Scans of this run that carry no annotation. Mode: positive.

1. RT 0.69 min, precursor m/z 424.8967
strong (>30%): 90.9767 220.9347 288.9221
weak (<5%): 158.9639 288.9542

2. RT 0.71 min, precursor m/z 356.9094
strong (>30%): 90.9768 220.9348 288.9223
weak (<5%): 82.9945 91.8902 127.9586 198.9393 220.9566 225.2379 318.2014 318.2637 318.2959

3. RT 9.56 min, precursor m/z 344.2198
strong (>30%): 344.2206
medium (5-30%): 80.9478 89.0597 103.1227 133.0859 194.2254 250.1084 317.9955 318.0364 318.1065 327.2017

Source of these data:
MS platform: Q Exactive
Preparation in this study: Dissolved organic matter, solid-phase extracted (PPL); LC-MS/MS on Q Exactive, positive mode.
Study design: Dissolved organic matter samples were analysed by LC-MS/MS as part of an inter-laboratory comparison. Sample types appear to be A, M and mixtures of A with M at different proportions, with triplicate runs.
Run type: pooled QC
Method: Q Exactive, positive mode, MS2
Data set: DOM Interlab-LCMS Lab1
